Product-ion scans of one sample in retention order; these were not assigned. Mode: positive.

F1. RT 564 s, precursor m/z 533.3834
# M/Z,abundance
177.0555,1.000
145.0280,0.313
282.2813,0.311
178.0587,0.193
281.2994,0.097
184.8929,0.044
363.1685,0.040

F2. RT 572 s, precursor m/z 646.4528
# M/Z,abundance
493.3281,1.000
494.3362,0.262
646.4544,0.198
643.4412,0.101
491.3134,0.093
644.4338,0.071
495.3393,0.066
284.8142,0.063
492.3190,0.060
435.3349,0.036

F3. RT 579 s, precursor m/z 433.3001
# M/Z,abundance
179.0008,1.000
194.9960,0.647
197.0121,0.567
229.0019,0.563
164.9861,0.531
214.9863,0.454
213.0062,0.361
198.9916,0.354
180.9795,0.339
210.9908,0.220
195.9964,0.215
196.9756,0.192
247.0170,0.172
433.3005,0.171

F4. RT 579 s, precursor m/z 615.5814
# M/Z,abundance
615.5825,1.000
540.0010,0.048

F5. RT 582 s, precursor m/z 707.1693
# M/Z,abundance
707.1691,1.000
357.0697,0.038
285.0083,0.024
356.0727,0.022
281.0476,0.019
355.0661,0.018
361.0310,0.018
225.0528,0.015
190.9035,0.014
223.0628,0.014
287.0033,0.014
224.0619,0.014
371.1008,0.012
227.0402,0.012

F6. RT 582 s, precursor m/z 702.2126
# M/Z,abundance
355.0708,1.000
223.0637,0.467
359.0293,0.408
356.0704,0.373
299.0638,0.332
281.0526,0.270
371.0999,0.264
429.0894,0.259
341.0166,0.196
357.0703,0.188
360.0312,0.116
285.0083,0.107
266.9970,0.095
225.0430,0.092

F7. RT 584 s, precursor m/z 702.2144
# M/Z,abundance
355.0711,1.000
223.0629,0.520
299.0604,0.520
285.0146,0.482
359.0286,0.470
281.0514,0.399
429.0833,0.351
266.9949,0.332
356.0705,0.296
371.1017,0.271
225.0458,0.266
167.0557,0.221
224.0655,0.221
341.0157,0.213

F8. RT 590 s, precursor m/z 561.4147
# M/Z,abundance
177.0553,1.000
145.0290,0.277
282.2802,0.170
310.3112,0.123
559.5193,0.086
178.0586,0.081
149.0610,0.046
146.0304,0.033
311.3156,0.031
559.3782,0.027
299.3081,0.021
149.1327,0.018

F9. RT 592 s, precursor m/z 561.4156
# M/Z,abundance
177.0547,1.000
559.5157,0.305
145.0288,0.282
282.2797,0.281
310.3108,0.220
178.0577,0.195
117.0327,0.060
184.8893,0.050
559.3881,0.045
146.0295,0.040
311.3113,0.037
327.3393,0.034
299.3085,0.032

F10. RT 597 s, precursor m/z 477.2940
# M/Z,abundance
253.0435,1.000
309.1050,0.636
365.1664,0.516
147.1189,0.152
271.0506,0.107
254.0440,0.104
310.1084,0.095
171.0118,0.070
307.1122,0.069
367.1729,0.060
383.1736,0.059
366.1721,0.057
461.2614,0.057
133.0995,0.052

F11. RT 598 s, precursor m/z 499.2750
# M/Z,abundance
499.2756,1.000
121.0135,0.090
284.8113,0.072
155.0181,0.054
137.0092,0.049

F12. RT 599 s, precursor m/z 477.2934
# M/Z,abundance
253.0416,1.000
309.1052,0.774
365.1670,0.434
310.1109,0.204
254.0450,0.157
363.1751,0.114
271.0551,0.095
91.0534,0.090
307.1046,0.074
251.0491,0.073
147.1177,0.070
177.0083,0.070
327.1112,0.069
171.0122,0.068

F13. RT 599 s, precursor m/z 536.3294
# M/Z,abundance
282.2797,1.000
365.1693,0.735
309.1043,0.550
253.0414,0.508
299.3080,0.205
499.2747,0.193
283.2820,0.191
421.2292,0.189
366.1733,0.169
310.1057,0.164
281.2935,0.158
383.1775,0.105
471.7856,0.046
147.1169,0.046

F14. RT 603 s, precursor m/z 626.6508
# M/Z,abundance
623.0329,1.000
624.0350,0.688
541.0090,0.163
625.0322,0.128
559.0143,0.062
542.0105,0.058
476.9970,0.053
190.9018,0.048
416.9792,0.044
457.9919,0.036
622.0306,0.035
478.9831,0.034
540.0059,0.034
291.9320,0.033

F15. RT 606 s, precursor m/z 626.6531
# M/Z,abundance
623.0326,1.000
624.0341,0.883
541.0078,0.142
625.0399,0.096
542.0078,0.091
456.9906,0.053
479.0025,0.049
622.0334,0.047
559.0167,0.046
190.9021,0.042
416.9792,0.039
457.9937,0.038
394.9734,0.037
540.0042,0.036

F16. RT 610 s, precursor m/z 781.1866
# M/Z,abundance
781.1870,1.000
355.0727,0.081
356.0743,0.055
357.0666,0.051
299.0645,0.048
223.0623,0.034
373.0979,0.033
359.0257,0.032
300.0611,0.029
225.0605,0.026
285.0100,0.026
429.0869,0.023
360.0287,0.022
361.0281,0.022

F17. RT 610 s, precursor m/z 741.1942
# M/Z,abundance
299.0615,1.000
281.0506,0.384
359.0287,0.376
341.0182,0.302
149.0443,0.301
221.0829,0.252
300.0619,0.240
355.0701,0.237
239.0957,0.235
415.0352,0.235
147.0661,0.231
167.0559,0.227
360.0315,0.200
301.0582,0.185

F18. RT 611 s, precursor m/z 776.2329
# M/Z,abundance
355.0694,1.000
299.0618,0.370
371.1019,0.320
223.0638,0.303
359.0298,0.297
356.0663,0.287
357.0687,0.285
429.0877,0.206
373.0977,0.167
341.0185,0.138
281.0498,0.137
285.0088,0.127
297.0805,0.126
286.0085,0.120

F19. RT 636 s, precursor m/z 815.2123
# M/Z,abundance
355.0685,1.000
299.0634,0.612
356.0704,0.355
359.0276,0.331
239.0959,0.265
225.0435,0.264
357.0678,0.244
281.0518,0.235
149.0445,0.215
285.0108,0.200
221.0844,0.163
167.0542,0.162
415.0372,0.125
341.0191,0.119

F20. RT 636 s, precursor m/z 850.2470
# M/Z,abundance
355.0695,1.000
299.0614,0.296
371.1013,0.239
356.0714,0.224
359.0328,0.224
429.0882,0.190
281.0525,0.173
341.0159,0.163
357.0703,0.155
223.0630,0.153
372.1019,0.133
430.0919,0.111
285.0106,0.088
445.1232,0.084

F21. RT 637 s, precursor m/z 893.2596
# M/Z,abundance
355.0694,1.000
299.0620,0.290
371.1028,0.277
359.0298,0.254
357.0686,0.237
356.0709,0.220
429.0896,0.210
149.0454,0.189
223.0630,0.156
281.0524,0.139
285.0120,0.139
239.0944,0.129
341.0167,0.126
297.0808,0.095

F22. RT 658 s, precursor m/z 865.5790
# M/Z,abundance
191.1040,1.000
192.1099,0.132
491.3167,0.101
593.2706,0.072
697.5255,0.062
193.1084,0.058
190.9042,0.048
149.0923,0.047
492.3235,0.046
592.2513,0.039
493.3258,0.038

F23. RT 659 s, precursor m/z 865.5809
# M/Z,abundance
191.1041,1.000
697.5212,0.129
493.3286,0.120
698.5146,0.079
192.1116,0.066
491.3183,0.063
494.3266,0.055
593.2693,0.054
209.1141,0.047

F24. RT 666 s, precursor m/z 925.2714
# M/Z,abundance
355.0696,1.000
922.0062,0.976
371.1021,0.407
356.0679,0.303
299.0616,0.264
923.0158,0.241
357.0656,0.241
223.0656,0.226
429.0863,0.225
359.0281,0.208
430.0851,0.161
341.0187,0.158
445.1150,0.151
373.0961,0.143

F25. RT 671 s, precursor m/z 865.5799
# M/Z,abundance
191.1044,1.000
192.1089,0.197
190.9003,0.121
491.3201,0.107
493.3270,0.078
492.3282,0.047
697.5135,0.044

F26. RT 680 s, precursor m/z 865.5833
# M/Z,abundance
191.1046,1.000
491.3128,0.558
492.3165,0.138
190.9012,0.124
191.9081,0.075
115.9640,0.049
639.4847,0.048
192.1124,0.043
696.5056,0.043

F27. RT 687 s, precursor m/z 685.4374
# M/Z,abundance
685.4370,1.000
685.3407,0.016

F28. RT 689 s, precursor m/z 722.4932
# M/Z,abundance
685.4357,1.000
686.4395,0.338
495.2658,0.204
551.3293,0.196
607.3907,0.149
663.4529,0.104
608.3977,0.074
664.4565,0.061
439.2060,0.053
552.3337,0.049
496.2715,0.035
687.4460,0.017
665.4568,0.017
609.4026,0.015

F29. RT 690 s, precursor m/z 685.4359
# M/Z,abundance
685.4361,1.000

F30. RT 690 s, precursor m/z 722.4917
# M/Z,abundance
685.4345,1.000
686.4396,0.318
551.3302,0.188
495.2668,0.165
607.3904,0.144
663.4532,0.095
608.3958,0.078
552.3300,0.075
496.2715,0.057
664.4553,0.044
439.2072,0.025
687.4483,0.024
497.2749,0.015
553.3284,0.013

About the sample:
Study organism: Acinonyx jubatus
Instrument: maXis
Study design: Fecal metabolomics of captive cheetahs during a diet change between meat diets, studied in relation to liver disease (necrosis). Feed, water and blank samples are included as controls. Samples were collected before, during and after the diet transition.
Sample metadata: method: C18 positive ESI maXis
Study: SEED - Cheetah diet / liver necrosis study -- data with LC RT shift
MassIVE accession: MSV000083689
